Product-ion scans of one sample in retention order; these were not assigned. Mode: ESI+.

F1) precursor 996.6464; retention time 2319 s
m/z 492.5923 intensidad 16.2
m/z 510.5934 intensidad 4.1
m/z 698.2152 intensidad 4.0
m/z 816.7262 intensidad 7.2
m/z 818.5575 intensidad 4.5
m/z 834.6359 intensidad 4.2
m/z 896.7238 intensidad 5.3
m/z 911.5898 intensidad 3.3
m/z 930.7883 intensidad 3.6
m/z 960.3866 intensidad 9.4
m/z 970.6406 intensidad 3.6
m/z 978.5509 intensidad 100.0
m/z 979.2795 intensidad 12.7
m/z 996.6575 intensidad 30.6

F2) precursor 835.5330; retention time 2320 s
m/z 358.0284 intensidad 4.8
m/z 467.2475 intensidad 6.2
m/z 475.3607 intensidad 7.1
m/z 479.3671 intensidad 18.1
m/z 481.2766 intensidad 5.6
m/z 497.3217 intensidad 18.6
m/z 499.2720 intensidad 8.4
m/z 748.6420 intensidad 42.0
m/z 761.5707 intensidad 7.3
m/z 775.6320 intensidad 6.7
m/z 776.6171 intensidad 23.0
m/z 791.3818 intensidad 4.7
m/z 817.5177 intensidad 42.9
m/z 835.5239 intensidad 100.0

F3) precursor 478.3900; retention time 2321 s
m/z 315.1339 intensidad 3.8
m/z 418.1873 intensidad 3.2
m/z 419.1890 intensidad 7.6
m/z 433.3604 intensidad 100.0
m/z 435.3932 intensidad 4.6
m/z 436.4757 intensidad 4.9
m/z 460.2534 intensidad 14.3
m/z 461.2446 intensidad 17.1

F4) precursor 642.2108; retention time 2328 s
m/z 284.2350 intensidad 20.3
m/z 307.2867 intensidad 17.4
m/z 362.3728 intensidad 21.0
m/z 383.1976 intensidad 26.5
m/z 440.4136 intensidad 46.2
m/z 454.4449 intensidad 26.8
m/z 485.3645 intensidad 27.3
m/z 586.4536 intensidad 100.0
m/z 598.3843 intensidad 22.5
m/z 611.9749 intensidad 21.0
m/z 619.3353 intensidad 38.3
m/z 620.6348 intensidad 66.2
m/z 623.7525 intensidad 23.0
m/z 627.9168 intensidad 33.2

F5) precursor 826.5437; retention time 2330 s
m/z 184.0258 intensidad 14.1
m/z 221.9569 intensidad 19.7
m/z 470.1984 intensidad 59.6
m/z 488.0054 intensidad 21.0
m/z 490.5876 intensidad 27.5
m/z 561.9282 intensidad 15.1
m/z 606.5708 intensidad 23.6
m/z 641.5637 intensidad 27.6
m/z 739.6853 intensidad 15.5
m/z 752.5046 intensidad 16.7
m/z 767.6404 intensidad 35.8
m/z 784.4348 intensidad 15.1
m/z 790.4103 intensidad 14.1
m/z 808.6421 intensidad 100.0

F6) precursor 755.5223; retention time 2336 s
m/z 337.2863 intensidad 54.6
m/z 339.3482 intensidad 20.2
m/z 419.3208 intensidad 6.2
m/z 433.3970 intensidad 3.6
m/z 555.6404 intensidad 4.0
m/z 569.5153 intensidad 9.3
m/z 570.5133 intensidad 3.6
m/z 583.6781 intensidad 8.2
m/z 663.4679 intensidad 24.5
m/z 681.5256 intensidad 51.6
m/z 695.5048 intensidad 5.6
m/z 736.4819 intensidad 7.2
m/z 737.6154 intensidad 100.0
m/z 738.6932 intensidad 4.4

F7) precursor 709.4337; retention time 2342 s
m/z 146.9817 intensidad 3.9
m/z 184.0728 intensidad 100.0
m/z 185.0758 intensidad 10.0
m/z 209.1042 intensidad 4.2
m/z 262.2532 intensidad 10.4
m/z 264.2674 intensidad 5.3
m/z 361.7141 intensidad 3.7
m/z 456.6622 intensidad 3.8
m/z 474.3436 intensidad 3.5
m/z 526.4557 intensidad 15.8
m/z 545.2690 intensidad 3.9
m/z 575.4684 intensidad 4.3
m/z 611.4108 intensidad 6.3
m/z 650.4442 intensidad 5.9

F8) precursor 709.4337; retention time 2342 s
m/z 184.2068 intensidad 55.2
m/z 255.0314 intensidad 26.5
m/z 424.3612 intensidad 24.6
m/z 488.8159 intensidad 22.5
m/z 497.3936 intensidad 32.0
m/z 499.9383 intensidad 22.5
m/z 529.7909 intensidad 39.9
m/z 548.1765 intensidad 25.7
m/z 585.7786 intensidad 58.7
m/z 589.6422 intensidad 41.9
m/z 650.4913 intensidad 100.0
m/z 678.5405 intensidad 30.4
m/z 682.0936 intensidad 27.2
m/z 690.5339 intensidad 31.7

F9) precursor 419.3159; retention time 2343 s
m/z 127.1637 intensidad 3.9
m/z 213.0984 intensidad 4.6
m/z 237.0991 intensidad 5.4
m/z 271.2115 intensidad 3.2
m/z 275.0702 intensidad 8.2
m/z 281.1164 intensidad 3.5
m/z 321.2008 intensidad 4.6
m/z 360.8871 intensidad 8.4
m/z 375.2911 intensidad 3.4
m/z 401.3730 intensidad 34.8
m/z 405.0185 intensidad 8.5
m/z 406.6946 intensidad 6.8
m/z 412.2060 intensidad 4.2
m/z 419.3221 intensidad 100.0

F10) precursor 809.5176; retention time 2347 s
m/z 411.1848 intensidad 20.1
m/z 413.4166 intensidad 16.6
m/z 459.0499 intensidad 24.7
m/z 471.3306 intensidad 18.2
m/z 569.2719 intensidad 24.0
m/z 621.4740 intensidad 21.2
m/z 628.9517 intensidad 17.8
m/z 671.3815 intensidad 23.1
m/z 724.4529 intensidad 31.8
m/z 750.6630 intensidad 100.0
m/z 773.6359 intensidad 17.7
m/z 791.3966 intensidad 26.2
m/z 792.3741 intensidad 25.9
m/z 794.3140 intensidad 34.5

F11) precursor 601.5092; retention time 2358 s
m/z 132.1256 intensidad 3.2
m/z 186.1794 intensidad 3.6
m/z 203.1540 intensidad 5.7
m/z 265.2206 intensidad 3.4
m/z 269.2777 intensidad 3.9
m/z 270.2804 intensidad 5.8
m/z 271.2267 intensidad 11.8
m/z 313.2482 intensidad 64.8
m/z 314.2947 intensidad 100.0
m/z 315.3192 intensidad 65.8
m/z 344.2947 intensidad 6.7
m/z 345.3168 intensidad 6.4
m/z 368.3244 intensidad 3.3
m/z 527.6044 intensidad 3.1

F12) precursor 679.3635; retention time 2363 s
m/z 323.1964 intensidad 50.9
m/z 341.2694 intensidad 60.0
m/z 384.3238 intensidad 47.8
m/z 441.4474 intensidad 76.1
m/z 506.5229 intensidad 43.6
m/z 522.6077 intensidad 90.7
m/z 562.1408 intensidad 73.8
m/z 577.2115 intensidad 92.3
m/z 583.1245 intensidad 60.2
m/z 592.0770 intensidad 72.0
m/z 598.0471 intensidad 100.0
m/z 657.9016 intensidad 54.3
m/z 662.7245 intensidad 63.4
m/z 664.2385 intensidad 53.9

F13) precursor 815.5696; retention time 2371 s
m/z 184.0728 intensidad 100.0
m/z 185.0765 intensidad 5.2
m/z 219.1754 intensidad 3.9
m/z 415.2846 intensidad 6.6
m/z 423.2703 intensidad 13.5
m/z 710.6552 intensidad 3.5
m/z 815.5623 intensidad 70.9

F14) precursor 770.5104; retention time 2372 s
m/z 184.0732 intensidad 20.4
m/z 219.1742 intensidad 8.0
m/z 334.1761 intensidad 100.0
m/z 552.3432 intensidad 70.5
m/z 770.5103 intensidad 65.9

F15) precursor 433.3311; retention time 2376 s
m/z 99.0864 intensidad 6.0
m/z 127.0715 intensidad 43.3
m/z 141.0856 intensidad 49.3
m/z 148.9922 intensidad 15.3
m/z 275.0840 intensidad 100.0
m/z 289.0897 intensidad 99.9
m/z 293.1219 intensidad 14.1
m/z 307.1711 intensidad 18.7
m/z 320.9071 intensidad 17.1
m/z 322.9088 intensidad 10.6

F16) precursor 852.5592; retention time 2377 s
m/z 184.1150 intensidad 12.8
m/z 287.0369 intensidad 11.6
m/z 416.1154 intensidad 34.8
m/z 522.3727 intensidad 12.0
m/z 574.3861 intensidad 10.6
m/z 602.3865 intensidad 11.4
m/z 634.3960 intensidad 100.0
m/z 644.3771 intensidad 11.7
m/z 712.8964 intensidad 8.2
m/z 754.6794 intensidad 10.5
m/z 765.6033 intensidad 28.8
m/z 793.6655 intensidad 28.3
m/z 834.7411 intensidad 25.0
m/z 835.6074 intensidad 8.7

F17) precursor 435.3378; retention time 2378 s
m/z 127.1532 intensidad 7.4
m/z 141.1821 intensidad 8.5
m/z 210.9219 intensidad 10.9
m/z 275.0177 intensidad 9.2
m/z 276.1543 intensidad 13.4
m/z 277.0701 intensidad 18.3
m/z 290.2469 intensidad 9.9
m/z 291.1896 intensidad 18.8
m/z 320.8808 intensidad 32.4
m/z 322.8893 intensidad 100.0
m/z 323.8217 intensidad 13.5
m/z 324.9123 intensidad 32.5
m/z 417.2883 intensidad 13.7
m/z 418.3096 intensidad 5.4

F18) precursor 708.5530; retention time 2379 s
m/z 183.9636 intensidad 33.4
m/z 395.4441 intensidad 12.1
m/z 425.2289 intensidad 19.3
m/z 482.4380 intensidad 83.8
m/z 483.3688 intensidad 96.5
m/z 526.4663 intensidad 15.7
m/z 528.5463 intensidad 26.1
m/z 611.4717 intensidad 20.4
m/z 649.4332 intensidad 29.7
m/z 650.4646 intensidad 100.0
m/z 667.2642 intensidad 16.7
m/z 681.6078 intensidad 19.7
m/z 691.3907 intensidad 25.4
m/z 692.4690 intensidad 55.8

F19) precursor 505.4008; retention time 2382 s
m/z 223.1836 intensidad 29.2
m/z 249.0947 intensidad 27.9
m/z 323.9182 intensidad 29.4
m/z 350.7101 intensidad 50.2
m/z 371.0574 intensidad 42.4
m/z 388.2316 intensidad 25.3
m/z 407.2994 intensidad 39.8
m/z 412.1991 intensidad 39.0
m/z 413.2684 intensidad 31.4
m/z 441.2790 intensidad 28.0
m/z 459.7211 intensidad 79.4
m/z 461.2048 intensidad 39.4
m/z 477.4458 intensidad 32.1
m/z 487.4761 intensidad 100.0

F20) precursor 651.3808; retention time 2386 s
m/z 174.9470 intensidad 3.0
m/z 215.1908 intensidad 11.1
m/z 252.8626 intensidad 4.0
m/z 271.1024 intensidad 3.9
m/z 309.3479 intensidad 8.5
m/z 539.2000 intensidad 22.8
m/z 591.7305 intensidad 4.9
m/z 595.3735 intensidad 100.0
m/z 633.3124 intensidad 6.0

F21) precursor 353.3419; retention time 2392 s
m/z 149.0520 intensidad 28.5
m/z 157.1182 intensidad 19.5
m/z 173.0858 intensidad 11.7
m/z 203.1227 intensidad 14.4
m/z 215.0646 intensidad 15.1
m/z 261.1974 intensidad 13.3
m/z 282.3440 intensidad 28.6
m/z 285.3495 intensidad 23.5
m/z 295.2348 intensidad 24.6
m/z 297.2901 intensidad 15.7
m/z 305.9627 intensidad 21.3
m/z 309.0789 intensidad 11.8
m/z 326.0900 intensidad 28.8
m/z 335.1479 intensidad 100.0

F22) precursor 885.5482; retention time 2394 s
m/z 184.0239 intensidad 6.1
m/z 369.3535 intensidad 7.6
m/z 505.1328 intensidad 3.6
m/z 547.2819 intensidad 6.9
m/z 622.5840 intensidad 6.3
m/z 623.5458 intensidad 13.9
m/z 624.6298 intensidad 10.8
m/z 625.5679 intensidad 100.0
m/z 731.7544 intensidad 16.3
m/z 793.5382 intensidad 11.0
m/z 829.3049 intensidad 5.1
m/z 866.9023 intensidad 7.4
m/z 867.6526 intensidad 11.7
m/z 868.4686 intensidad 6.3

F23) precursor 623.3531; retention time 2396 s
m/z 224.9678 intensidad 17.7
m/z 229.0555 intensidad 11.9
m/z 229.9892 intensidad 9.1
m/z 239.1053 intensidad 13.2
m/z 240.0649 intensidad 12.7
m/z 337.1892 intensidad 16.8
m/z 338.2617 intensidad 10.1
m/z 339.1897 intensidad 21.6
m/z 415.2110 intensidad 23.7
m/z 416.1454 intensidad 100.0
m/z 417.2764 intensidad 77.0
m/z 481.1696 intensidad 44.0
m/z 566.2928 intensidad 12.5
m/z 567.3752 intensidad 44.5

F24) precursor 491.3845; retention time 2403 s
m/z 253.2816 intensidad 10.8
m/z 261.2656 intensidad 12.2
m/z 283.1586 intensidad 10.5
m/z 337.1815 intensidad 8.2
m/z 345.2800 intensidad 9.9
m/z 349.2479 intensidad 10.7
m/z 393.1393 intensidad 8.2
m/z 431.2160 intensidad 31.4
m/z 432.3631 intensidad 9.6
m/z 445.3626 intensidad 12.9
m/z 446.3564 intensidad 63.2
m/z 447.2910 intensidad 13.0
m/z 473.3892 intensidad 100.0
m/z 474.4068 intensidad 45.6

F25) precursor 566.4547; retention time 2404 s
m/z 184.1229 intensidad 9.1
m/z 413.3703 intensidad 3.6
m/z 426.1737 intensidad 5.2
m/z 428.2380 intensidad 11.5
m/z 432.3788 intensidad 3.6
m/z 453.2368 intensidad 4.8
m/z 506.8861 intensidad 5.1
m/z 510.3184 intensidad 8.8
m/z 530.4410 intensidad 3.9
m/z 548.4381 intensidad 37.0
m/z 549.4830 intensidad 8.7
m/z 557.4573 intensidad 7.5
m/z 560.1833 intensidad 3.8
m/z 566.4622 intensidad 100.0

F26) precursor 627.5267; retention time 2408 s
m/z 171.2110 intensidad 3.2
m/z 203.1246 intensidad 6.3
m/z 204.2512 intensidad 5.9
m/z 270.2583 intensidad 9.6
m/z 271.1800 intensidad 4.0
m/z 322.2979 intensidad 3.6
m/z 339.2115 intensidad 47.1
m/z 340.2477 intensidad 100.0
m/z 341.2802 intensidad 88.2
m/z 345.2743 intensidad 3.8
m/z 477.0846 intensidad 3.7
m/z 567.7178 intensidad 3.9
m/z 610.3614 intensidad 4.8
m/z 616.5366 intensidad 4.5

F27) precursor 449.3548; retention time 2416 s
m/z 85.1033 intensidad 23.5
m/z 99.1185 intensidad 16.5
m/z 142.0485 intensidad 30.9
m/z 143.1158 intensidad 16.4
m/z 289.2614 intensidad 16.1
m/z 290.1412 intensidad 64.8
m/z 291.1266 intensidad 78.8
m/z 307.1330 intensidad 23.4
m/z 308.1713 intensidad 91.1
m/z 309.1817 intensidad 100.0
m/z 389.2198 intensidad 10.1
m/z 393.1188 intensidad 24.4
m/z 413.4907 intensidad 10.0
m/z 431.3802 intensidad 67.7

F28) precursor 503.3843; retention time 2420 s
m/z 272.0725 intensidad 5.7
m/z 281.0864 intensidad 100.0
m/z 299.2716 intensidad 10.5
m/z 341.1622 intensidad 15.5
m/z 377.2473 intensidad 31.8
m/z 415.0942 intensidad 47.5
m/z 422.4439 intensidad 9.3
m/z 425.2475 intensidad 6.5
m/z 443.3240 intensidad 9.0
m/z 445.2722 intensidad 20.7
m/z 447.3388 intensidad 14.7
m/z 457.0338 intensidad 8.7
m/z 475.5131 intensidad 11.1
m/z 486.5292 intensidad 18.0

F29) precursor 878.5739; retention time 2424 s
m/z 286.9505 intensidad 69.6
m/z 433.1337 intensidad 50.7
m/z 463.2079 intensidad 65.4
m/z 464.3054 intensidad 63.1
m/z 595.2023 intensidad 43.1
m/z 705.5703 intensidad 30.4
m/z 706.4381 intensidad 34.3
m/z 719.2572 intensidad 37.4
m/z 759.7288 intensidad 33.1
m/z 779.4894 intensidad 30.6
m/z 788.3799 intensidad 76.7
m/z 819.6790 intensidad 93.3
m/z 860.4496 intensidad 100.0
m/z 871.5524 intensidad 40.6

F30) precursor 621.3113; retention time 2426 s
m/z 271.1685 intensidad 11.0
m/z 335.2287 intensidad 6.8
m/z 377.2014 intensidad 1.9
m/z 433.2203 intensidad 14.7
m/z 453.1821 intensidad 2.2
m/z 509.3114 intensidad 22.6
m/z 565.3524 intensidad 51.1
m/z 621.3147 intensidad 100.0

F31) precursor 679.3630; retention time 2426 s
m/z 133.0861 intensidad 7.9
m/z 184.0730 intensidad 100.0
m/z 185.0766 intensidad 16.7
m/z 186.0774 intensidad 5.9
m/z 187.1908 intensidad 6.6
m/z 297.7134 intensidad 6.3
m/z 299.1484 intensidad 6.2
m/z 309.2743 intensidad 11.1
m/z 407.3181 intensidad 6.6
m/z 460.3564 intensidad 6.7
m/z 606.2801 intensidad 6.1
m/z 621.3462 intensidad 9.7
m/z 622.5944 intensidad 6.0
m/z 670.6646 intensidad 6.2

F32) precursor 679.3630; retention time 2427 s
m/z 307.3627 intensidad 14.3
m/z 341.7157 intensidad 31.1
m/z 378.2945 intensidad 26.8
m/z 397.3757 intensidad 15.4
m/z 492.4874 intensidad 30.9
m/z 534.2139 intensidad 17.6
m/z 557.3263 intensidad 17.9
m/z 601.8869 intensidad 18.8
m/z 617.4685 intensidad 26.8
m/z 619.2859 intensidad 27.1
m/z 621.7278 intensidad 20.5
m/z 650.2556 intensidad 21.3
m/z 661.7075 intensidad 100.0
m/z 662.9244 intensidad 47.7

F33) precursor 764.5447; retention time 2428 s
m/z 184.0259 intensidad 45.5
m/z 184.9631 intensidad 8.4
m/z 267.2433 intensidad 4.8
m/z 339.3138 intensidad 7.6
m/z 375.3943 intensidad 4.7
m/z 500.3443 intensidad 4.2
m/z 508.3164 intensidad 3.7
m/z 579.4948 intensidad 7.5
m/z 623.5562 intensidad 100.0
m/z 666.5195 intensidad 12.0
m/z 705.4740 intensidad 6.2
m/z 746.5186 intensidad 81.8
m/z 747.4755 intensidad 12.8
m/z 764.5505 intensidad 30.1

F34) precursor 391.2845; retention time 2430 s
m/z 71.0943 intensidad 15.8
m/z 139.0107 intensidad 24.1
m/z 167.1431 intensidad 60.0
m/z 190.2015 intensidad 18.3
m/z 191.1844 intensidad 13.8
m/z 195.1129 intensidad 43.8
m/z 293.0706 intensidad 34.1
m/z 298.0423 intensidad 27.6
m/z 325.2162 intensidad 26.5
m/z 341.2596 intensidad 46.0
m/z 355.4256 intensidad 18.1
m/z 359.4160 intensidad 16.7
m/z 362.9078 intensidad 12.1
m/z 373.2342 intensidad 100.0

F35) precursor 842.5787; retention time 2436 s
m/z 119.9894 intensidad 4.3
m/z 138.1594 intensidad 3.7
m/z 183.1882 intensidad 4.1
m/z 184.0729 intensidad 100.0
m/z 242.2155 intensidad 4.0
m/z 262.2536 intensidad 6.0
m/z 372.2426 intensidad 3.8
m/z 402.4847 intensidad 4.4
m/z 431.8292 intensidad 4.9
m/z 449.2738 intensidad 4.9
m/z 508.3521 intensidad 4.4
m/z 617.1001 intensidad 3.9
m/z 626.4957 intensidad 4.4
m/z 842.5780 intensidad 45.1

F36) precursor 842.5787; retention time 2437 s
m/z 419.9690 intensidad 34.0
m/z 449.3677 intensidad 84.5
m/z 450.4429 intensidad 100.0
m/z 478.3932 intensidad 58.5
m/z 487.4342 intensidad 34.4
m/z 489.4279 intensidad 41.7
m/z 503.2097 intensidad 53.0
m/z 560.8849 intensidad 35.7
m/z 582.2996 intensidad 36.9
m/z 586.2012 intensidad 35.1
m/z 744.6661 intensidad 34.3
m/z 798.2446 intensidad 41.3
m/z 824.5145 intensidad 81.9
m/z 827.0354 intensidad 32.0

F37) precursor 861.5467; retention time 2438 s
m/z 184.0475 intensidad 31.8
m/z 185.1504 intensidad 47.1
m/z 313.3522 intensidad 32.6
m/z 404.3240 intensidad 65.9
m/z 518.4282 intensidad 60.0
m/z 519.6522 intensidad 36.5
m/z 565.2655 intensidad 50.5
m/z 579.2792 intensidad 100.0
m/z 590.2509 intensidad 32.9
m/z 619.3141 intensidad 64.1
m/z 699.6121 intensidad 36.9
m/z 705.4376 intensidad 27.9
m/z 834.0251 intensidad 56.8
m/z 842.7908 intensidad 56.4

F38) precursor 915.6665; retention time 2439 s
m/z 469.4894 intensidad 49.5
m/z 515.1891 intensidad 19.7
m/z 630.5149 intensidad 21.8
m/z 653.2759 intensidad 27.0
m/z 655.4692 intensidad 27.0
m/z 673.8020 intensidad 41.3
m/z 699.6887 intensidad 25.9
m/z 753.8911 intensidad 23.5
m/z 829.4490 intensidad 22.6
m/z 841.7992 intensidad 24.9
m/z 862.2812 intensidad 26.4
m/z 887.9137 intensidad 27.0
m/z 896.3654 intensidad 17.9
m/z 897.5988 intensidad 100.0

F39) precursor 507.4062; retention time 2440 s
m/z 239.2300 intensidad 9.0
m/z 268.1802 intensidad 6.4
m/z 271.0048 intensidad 6.6
m/z 292.1640 intensidad 7.4
m/z 361.1298 intensidad 9.1
m/z 364.2285 intensidad 12.2
m/z 387.3470 intensidad 7.4
m/z 392.2905 intensidad 8.8
m/z 395.3123 intensidad 10.1
m/z 414.4218 intensidad 10.3
m/z 451.3084 intensidad 100.0
m/z 489.3314 intensidad 42.0
m/z 497.9303 intensidad 25.0
m/z 505.2315 intensidad 7.4

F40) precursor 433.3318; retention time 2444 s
m/z 99.1372 intensidad 5.8
m/z 127.0868 intensidad 24.5
m/z 141.1576 intensidad 24.9
m/z 148.9650 intensidad 25.2
m/z 208.9866 intensidad 4.1
m/z 210.8011 intensidad 10.8
m/z 275.1083 intensidad 59.5
m/z 289.1123 intensidad 66.2
m/z 293.2111 intensidad 7.3
m/z 307.2524 intensidad 11.9
m/z 318.8786 intensidad 11.7
m/z 320.8935 intensidad 100.0
m/z 322.8471 intensidad 74.3
m/z 415.3559 intensidad 6.5

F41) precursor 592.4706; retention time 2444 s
m/z 183.8709 intensidad 30.4
m/z 240.0569 intensidad 11.7
m/z 280.1348 intensidad 32.4
m/z 309.3254 intensidad 13.1
m/z 364.2659 intensidad 55.1
m/z 391.4530 intensidad 13.0
m/z 451.4304 intensidad 71.0
m/z 486.9144 intensidad 13.7
m/z 509.5308 intensidad 10.8
m/z 515.4686 intensidad 29.6
m/z 533.3672 intensidad 37.5
m/z 573.7874 intensidad 13.8
m/z 574.4861 intensidad 100.0
m/z 575.4378 intensidad 23.2

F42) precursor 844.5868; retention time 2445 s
m/z 184.0759 intensidad 9.7
m/z 264.2407 intensidad 5.7
m/z 463.2103 intensidad 4.1
m/z 502.5664 intensidad 3.5
m/z 626.4722 intensidad 3.8
m/z 659.5946 intensidad 55.7
m/z 671.6266 intensidad 5.6
m/z 672.5836 intensidad 48.5
m/z 690.6140 intensidad 4.2
m/z 732.5536 intensidad 15.1
m/z 743.3477 intensidad 3.7
m/z 757.4528 intensidad 5.1
m/z 788.5370 intensidad 100.0
m/z 826.3470 intensidad 16.4

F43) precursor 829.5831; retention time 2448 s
m/z 101.9731 intensidad 5.1
m/z 162.2095 intensidad 5.1
m/z 184.0729 intensidad 100.0
m/z 185.0760 intensidad 14.8
m/z 205.2363 intensidad 5.0
m/z 219.1739 intensidad 90.4
m/z 267.2682 intensidad 5.6
m/z 368.3352 intensidad 5.0
m/z 399.0778 intensidad 5.0
m/z 446.8378 intensidad 4.9
m/z 547.1014 intensidad 6.8
m/z 566.4346 intensidad 5.7
m/z 616.3105 intensidad 7.5
m/z 662.3653 intensidad 6.9

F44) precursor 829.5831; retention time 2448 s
m/z 339.1952 intensidad 37.4
m/z 463.2085 intensidad 36.8
m/z 516.2671 intensidad 77.5
m/z 546.9971 intensidad 94.2
m/z 559.3459 intensidad 82.2
m/z 612.2491 intensidad 73.4
m/z 619.3409 intensidad 69.5
m/z 621.5875 intensidad 61.7
m/z 706.6216 intensidad 69.9
m/z 717.1191 intensidad 100.0
m/z 749.1625 intensidad 31.4
m/z 755.4778 intensidad 86.0
m/z 811.7346 intensidad 93.1
m/z 823.1575 intensidad 40.8

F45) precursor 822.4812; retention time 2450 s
m/z 184.0514 intensidad 5.3
m/z 386.2043 intensidad 6.6
m/z 459.1347 intensidad 16.4
m/z 460.2655 intensidad 11.7
m/z 483.3358 intensidad 26.0
m/z 484.2444 intensidad 22.2
m/z 486.3508 intensidad 4.8
m/z 518.3505 intensidad 8.5
m/z 604.3561 intensidad 100.0
m/z 650.5416 intensidad 8.0
m/z 724.6539 intensidad 11.8
m/z 763.6069 intensidad 22.9
m/z 804.5342 intensidad 16.5
m/z 822.4926 intensidad 99.3

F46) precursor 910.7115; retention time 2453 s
m/z 369.2930 intensidad 7.0
m/z 475.2140 intensidad 12.6
m/z 648.4316 intensidad 19.6
m/z 649.5924 intensidad 34.5
m/z 650.6367 intensidad 18.1
m/z 651.6200 intensidad 100.0
m/z 666.3456 intensidad 9.3
m/z 669.6036 intensidad 7.1
m/z 693.2979 intensidad 23.0
m/z 694.2932 intensidad 7.9
m/z 813.7981 intensidad 6.6
m/z 884.8125 intensidad 8.3
m/z 893.6582 intensidad 23.3
m/z 894.6105 intensidad 8.3

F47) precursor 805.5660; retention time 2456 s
m/z 152.0065 intensidad 27.3
m/z 219.1741 intensidad 18.8
m/z 241.1558 intensidad 20.3
m/z 370.1736 intensidad 100.0
m/z 588.3403 intensidad 71.2

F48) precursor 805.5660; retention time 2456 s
m/z 241.1376 intensidad 9.2
m/z 370.1991 intensidad 56.3
m/z 588.3556 intensidad 100.0
m/z 589.1020 intensidad 4.8

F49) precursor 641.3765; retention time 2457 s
m/z 195.0183 intensidad 54.0
m/z 281.1835 intensidad 14.0
m/z 343.0659 intensidad 21.4
m/z 351.0820 intensidad 13.6
m/z 435.2866 intensidad 12.8
m/z 447.6796 intensidad 15.9
m/z 481.3055 intensidad 16.5
m/z 500.3628 intensidad 16.5
m/z 567.4734 intensidad 20.9
m/z 581.3829 intensidad 20.8
m/z 582.4041 intensidad 14.2
m/z 583.4060 intensidad 24.0
m/z 623.4178 intensidad 100.0
m/z 624.4412 intensidad 73.2

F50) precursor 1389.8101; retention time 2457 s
m/z 515.3180 intensidad 14.6
m/z 606.6477 intensidad 11.8
m/z 733.6870 intensidad 9.7
m/z 734.6105 intensidad 9.7
m/z 822.4635 intensidad 11.7
m/z 879.0530 intensidad 5.0
m/z 951.7025 intensidad 8.1
m/z 952.7230 intensidad 11.8
m/z 1170.7357 intensidad 100.0
m/z 1171.8081 intensidad 97.3
m/z 1308.0873 intensidad 7.3
m/z 1343.1615 intensidad 11.6
m/z 1371.4254 intensidad 8.9
m/z 1372.4192 intensidad 8.8

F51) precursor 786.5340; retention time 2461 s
m/z 184.0835 intensidad 65.6
m/z 313.2623 intensidad 93.0
m/z 482.8116 intensidad 28.4
m/z 503.1060 intensidad 29.4
m/z 558.5391 intensidad 58.6
m/z 569.3326 intensidad 100.0
m/z 573.0424 intensidad 31.1
m/z 610.1067 intensidad 84.6
m/z 621.8171 intensidad 40.4
m/z 646.5301 intensidad 38.7
m/z 651.9460 intensidad 43.5
m/z 727.2495 intensidad 81.9
m/z 743.7903 intensidad 63.5
m/z 770.2753 intensidad 46.0

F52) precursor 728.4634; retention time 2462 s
m/z 184.0745 intensidad 100.0
m/z 492.9761 intensidad 26.6
m/z 509.3598 intensidad 54.7
m/z 547.5629 intensidad 26.7
m/z 566.6177 intensidad 23.4
m/z 576.4714 intensidad 44.6
m/z 603.4966 intensidad 35.0
m/z 617.8009 intensidad 49.4
m/z 627.6725 intensidad 32.3
m/z 671.6222 intensidad 31.1
m/z 672.5587 intensidad 87.8
m/z 685.7823 intensidad 54.7
m/z 687.4868 intensidad 79.6
m/z 719.3000 intensidad 69.5

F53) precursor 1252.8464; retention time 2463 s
m/z 344.0152 intensidad 5.6
m/z 467.5223 intensidad 6.5
m/z 611.0354 intensidad 5.4
m/z 798.6321 intensidad 11.0
m/z 809.6337 intensidad 3.0
m/z 1106.9371 intensidad 5.8
m/z 1196.0381 intensidad 3.7
m/z 1198.8870 intensidad 8.2
m/z 1209.3936 intensidad 11.2
m/z 1215.3948 intensidad 7.9
m/z 1218.3285 intensidad 8.5
m/z 1235.1006 intensidad 11.1
m/z 1235.8485 intensidad 15.9
m/z 1252.8284 intensidad 100.0

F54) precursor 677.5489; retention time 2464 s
m/z 184.0730 intensidad 100.0
m/z 185.0766 intensidad 28.0
m/z 186.0774 intensidad 11.8

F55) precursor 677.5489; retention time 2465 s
m/z 183.9802 intensidad 100.0
m/z 185.0846 intensidad 35.8
m/z 186.0225 intensidad 15.5
m/z 219.1882 intensidad 4.4
m/z 391.2770 intensidad 3.1
m/z 433.1929 intensidad 4.1
m/z 524.7002 intensidad 4.6
m/z 621.2693 intensidad 3.1
m/z 659.7209 intensidad 19.1
m/z 660.4614 intensidad 8.5
m/z 661.5457 intensidad 7.3
m/z 669.0599 intensidad 6.8

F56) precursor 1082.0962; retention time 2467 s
m/z 385.4091 intensidad 6.4
m/z 480.3229 intensidad 11.3
m/z 573.2145 intensidad 10.7
m/z 601.2258 intensidad 6.6
m/z 717.5839 intensidad 6.7
m/z 726.2054 intensidad 13.9
m/z 790.3849 intensidad 3.6
m/z 910.5117 intensidad 10.9
m/z 992.4224 intensidad 5.5
m/z 999.6484 intensidad 11.6
m/z 1039.8158 intensidad 10.9
m/z 1050.7394 intensidad 8.5
m/z 1063.9240 intensidad 20.6
m/z 1065.2443 intensidad 100.0

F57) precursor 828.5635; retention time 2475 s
m/z 237.9187 intensidad 43.1
m/z 392.1897 intensidad 32.7
m/z 410.3434 intensidad 87.6
m/z 487.1134 intensidad 30.1
m/z 507.3039 intensidad 32.3
m/z 536.3662 intensidad 68.5
m/z 610.4288 intensidad 83.1
m/z 755.3752 intensidad 100.0
m/z 769.6088 intensidad 59.9
m/z 770.7094 intensidad 31.5
m/z 771.3934 intensidad 50.0
m/z 772.5488 intensidad 37.7
m/z 807.3802 intensidad 24.0
m/z 810.6689 intensidad 64.6

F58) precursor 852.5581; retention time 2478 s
m/z 565.9796 intensidad 8.6
m/z 588.3849 intensidad 8.8
m/z 634.3898 intensidad 42.4
m/z 635.2363 intensidad 11.0
m/z 667.6038 intensidad 16.8
m/z 754.5220 intensidad 9.8
m/z 755.5421 intensidad 9.2
m/z 765.5591 intensidad 15.0
m/z 791.0057 intensidad 8.9
m/z 792.5477 intensidad 23.8
m/z 793.7396 intensidad 9.3
m/z 796.6510 intensidad 6.5
m/z 834.6808 intensidad 19.1
m/z 852.5475 intensidad 100.0

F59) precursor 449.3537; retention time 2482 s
m/z 141.1458 intensidad 100.0
m/z 142.0869 intensidad 80.7
m/z 143.1415 intensidad 15.8
m/z 149.9828 intensidad 4.2
m/z 219.1503 intensidad 4.4
m/z 289.1841 intensidad 40.1
m/z 290.1761 intensidad 83.8
m/z 291.1639 intensidad 86.7
m/z 307.2007 intensidad 18.9
m/z 308.3045 intensidad 43.8
m/z 309.2166 intensidad 69.6
m/z 393.2522 intensidad 10.4
m/z 414.3971 intensidad 8.9
m/z 431.4598 intensidad 8.9

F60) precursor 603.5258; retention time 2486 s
m/z 163.1178 intensidad 25.6
m/z 247.2858 intensidad 14.9
m/z 263.1788 intensidad 43.0
m/z 265.2646 intensidad 100.0
m/z 267.2705 intensidad 27.8
m/z 319.3718 intensidad 30.0
m/z 320.3966 intensidad 36.1
m/z 321.2950 intensidad 47.9
m/z 323.3112 intensidad 14.2
m/z 339.3244 intensidad 17.9
m/z 340.2752 intensidad 23.6
m/z 511.5816 intensidad 13.2
m/z 529.6173 intensidad 28.8
m/z 547.7458 intensidad 17.1

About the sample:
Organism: Homo sapiens
Instrument: LTQ Orbitrap Velos
This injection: extract: MPLEx chloroform/methanol, organic phase (lipids); time: 48 h; treatment: mock infection; strain: Calu-3; method: lipidomics LC-MS/MS, positive mode, C18 column, LTQ Orbitrap Velos; material: cultured lung cells, lipid extract
Project: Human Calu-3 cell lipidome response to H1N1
